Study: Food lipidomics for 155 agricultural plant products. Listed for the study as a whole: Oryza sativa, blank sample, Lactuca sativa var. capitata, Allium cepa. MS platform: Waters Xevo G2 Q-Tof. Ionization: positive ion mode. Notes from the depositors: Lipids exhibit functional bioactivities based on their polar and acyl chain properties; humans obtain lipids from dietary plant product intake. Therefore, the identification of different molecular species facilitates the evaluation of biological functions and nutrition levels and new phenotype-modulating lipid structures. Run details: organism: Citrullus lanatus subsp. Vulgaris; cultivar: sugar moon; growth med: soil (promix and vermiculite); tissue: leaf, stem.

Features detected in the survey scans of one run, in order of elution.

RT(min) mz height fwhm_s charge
10.77 111.097 7.6e2 1 -
10.78 155.115 6.4e2 2 -
10.78 691.508 5.1e2 2 -
10.78 147.936 8.3e2 3 -
10.78 1021.901 3.9e2 5 -
10.78 892.520 3.7e2 2 -
10.78 1127.062 5.0e2 5 -
10.79 978.849 1.6e3 4 -
10.79 963.922 3.9e2 2 -
10.79 1020.891 5.3e2 2 -
10.79 714.500 3.3e2 6 -
10.79 954.906 3.3e2 1 -
10.79 936.852 3.2e2 3 -
10.80 151.119 4.1e2 1 -
10.80 979.863 1.0e3 4 -
10.80 871.571 8.5e2 2 -
10.80 155.120 7.2e2 2 -
10.80 690.495 4.7e2 6 -
10.80 537.430 3.3e2 5 -
10.81 893.534 8.1e2 5 -
10.81 142.122 3.2e2 8 -
10.81 873.583 3.2e2 2 -
10.81 171.148 5.8e2 4 -
10.81 199.174 3.3e2 2 -
10.81 207.159 4.7e2 3 -
10.81 151.128 3.4e2 5 -
10.82 190.957 8.6e2 6 -
10.82 1128.058 4.2e2 2 -
10.82 690.520 4.0e2 3 -
10.82 1127.059 3.2e2 2 -
10.83 301.222 6.1e2 2 -
10.83 780.561 4.6e2 1 -
10.83 978.867 1.1e3 3 -
10.84 536.434 9.5e2 4 -
10.84 392.292 4.3e2 3 -
10.84 710.449 3.5e2 2 -
10.84 392.286 5.0e2 3 -
10.84 279.163 4.9e2 1 -
10.84 715.425 3.7e2 1 -
10.84 894.549 3.3e2 3 -
10.85 155.115 4.1e2 4 -
10.85 690.504 6.1e2 3 -
10.85 756.558 3.9e2 1 -
10.85 199.165 3.4e2 2 -
10.85 962.908 3.3e2 3 -
10.85 149.932 1.2e3 5 -
10.85 301.215 4.3e2 1 -
10.86 171.154 6.3e2 2 -
10.86 872.582 3.9e2 3 -
10.86 207.160 3.5e2 1 -
10.87 149.021 9.8e2 1 -
10.87 125.107 6.0e2 4 -
10.87 756.549 4.1e2 1 -
10.87 894.522 6.1e2 1 -
10.87 170.156 5.1e2 4 -
10.89 392.292 5.4e2 2 -
10.89 170.130 1.3e3 6 -
10.89 716.524 4.5e2 1 -
10.89 893.529 6.3e2 2 -
10.89 862.842 3.6e2 3 -
10.90 151.122 7.7e2 4 -
10.90 950.902 4.8e2 2 -
10.90 894.547 3.8e2 3 -
10.90 137.110 3.3e2 2 -
10.91 688.489 6.3e2 1 -
10.91 198.149 4.4e2 1 -
10.91 536.427 4.1e2 2 -
10.91 419.309 3.2e2 7 -
10.92 894.530 4.7e2 3 -
10.92 170.128 1.2e3 3 -
10.93 188.958 8.9e2 5 -
10.93 149.027 7.2e2 3 -
10.93 129.104 6.2e2 2 -
10.93 139.122 6.7e2 6 -
10.93 956.887 3.7e2 2 -
10.93 992.962 5.2e2 2 -
10.93 537.438 3.5e2 1 -
10.93 209.081 3.3e2 2 -
10.94 926.881 1.0e3 4 -
10.94 690.500 9.4e2 3 -
10.94 951.905 5.4e2 2 -
10.94 1045.947 4.1e2 3 -
10.94 338.343 3.8e2 2 -
10.94 392.288 5.3e2 9 -
10.95 536.442 4.2e2 4 -
10.95 118.087 3.9e2 2 -
10.95 928.895 3.3e2 3 -
10.96 954.904 1.4e3 5 -
10.96 893.529 4.7e2 2 -
10.96 1045.973 3.3e2 3 -
10.96 712.481 4.1e2 2 -
10.97 155.117 5.1e2 9 -
10.97 915.874 1.5e3 3 -
10.97 955.902 1.4e3 6 -
10.97 1044.969 4.4e2 5 -
10.98 149.934 1.1e3 2 -
10.98 188.955 8.8e2 3 -
10.98 927.910 7.0e2 4 -
10.98 894.546 5.0e2 2 -
10.98 279.161 4.2e2 5 -
10.98 139.120 6.6e2 2 -
10.98 712.507 4.3e2 2 -
10.98 128.108 1.1e3 28 -
10.98 957.921 4.3e2 3 -
10.98 1278.155 4.1e2 1 -
10.98 968.921 3.8e2 5 -
10.99 956.900 9.2e2 3 -
10.99 151.120 5.8e2 3 -
10.99 156.140 4.9e2 2 -
10.99 1003.744 4.3e2 5 -
10.99 170.130 1.3e3 4 -
10.99 1248.069 4.3e2 1 -
11.00 147.932 1.3e3 26 -
11.00 190.958 7.3e2 2 -
11.00 112.098 3.5e2 1 -
11.00 954.891 1.3e3 3 -
11.00 149.930 1.2e3 7 -
11.00 121.122 4.6e2 1 -
11.00 142.126 4.4e2 4 -
11.00 716.514 3.3e2 3 -
11.00 712.490 3.2e2 3 -
11.01 926.897 6.1e2 3 -
11.01 149.024 9.6e2 22 -
11.01 893.566 4.5e2 2 -
11.02 894.532 7.0e2 2 1
11.02 756.535 4.6e2 3 -
11.03 207.159 4.9e2 5 -
11.03 688.487 7.0e2 1 -
11.03 872.582 5.0e2 2 -
11.03 536.437 4.3e2 2 -
11.04 251.179 4.2e2 2 -
11.04 716.534 3.3e2 2 -
11.05 871.530 3.4e2 2 -
11.05 738.719 3.2e2 2 -
11.05 450.353 5.0e2 4 -
11.05 436.348 3.9e2 2 -
11.06 410.391 5.2e2 2 -
11.06 169.087 4.3e2 2 -
11.06 690.516 5.7e2 2 -
11.07 756.553 5.7e2 2 -
11.07 956.897 3.7e2 3 -
11.07 190.957 8.0e2 3 -
11.08 190.961 7.1e2 3 -
11.08 171.150 7.1e2 2 -
11.08 710.471 6.0e2 2 -
11.08 207.158 5.0e2 1 -
11.08 209.082 3.2e2 1 -
11.09 219.177 3.2e2 3 -
11.09 111.092 1.0e3 19 -
11.09 427.376 5.0e2 5 -
11.10 409.378 9.4e2 2 -
11.10 392.289 5.7e2 2 -
11.10 207.161 4.3e2 7 -
11.10 188.958 1.1e3 12 -
11.10 118.087 4.8e2 1 -
11.10 338.343 4.4e2 2 -
11.11 301.219 6.2e2 2 -
11.11 158.156 3.8e2 5 -
11.11 183.149 9.5e2 11 -
11.11 893.542 6.3e2 3 -
11.12 872.600 3.3e2 2 -
11.12 688.488 7.9e2 2 -
11.12 409.381 7.9e2 3 -
11.12 129.104 4.6e2 2 -
11.12 156.140 4.0e2 3 -
11.13 151.122 6.0e2 3 -
11.13 158.152 3.8e2 1 -
11.13 199.168 3.5e2 1 -
11.13 709.777 4.1e2 2 -
11.13 156.136 5.5e2 2 -
11.13 171.139 3.6e2 3 -
11.13 257.239 3.2e2 2 -
11.14 142.124 5.0e2 3 -
11.14 167.035 3.7e2 3 -
11.14 892.531 3.6e2 3 -
11.14 708.750 1.1e3 2 -
11.14 712.491 5.4e2 4 -
11.14 427.381 4.6e2 3 -
11.14 410.387 4.0e2 2 -
11.15 536.437 6.5e2 2 -
11.15 690.519 4.6e2 4 1
11.15 137.108 4.6e2 1 -
11.15 749.781 3.6e2 2 -
11.16 435.488 4.7e2 3 -
11.16 691.724 4.3e2 2 -
11.16 893.523 3.9e2 1 -
11.16 427.377 6.6e2 1 -
11.17 128.108 8.7e2 4 -
11.17 693.446 3.5e2 2 -
11.17 111.119 4.0e2 2 -
11.17 691.737 6.1e2 4 -
11.17 428.388 3.4e2 1 -
11.18 995.934 1.6e3 6 1
11.18 994.934 1.6e3 4 -
11.18 190.958 1.0e3 4 -
11.18 709.767 7.8e2 5 -
11.18 257.251 4.3e2 2 -
11.19 409.383 6.2e2 3 -
11.19 199.170 5.3e2 4 -
11.19 716.529 3.5e2 1 -
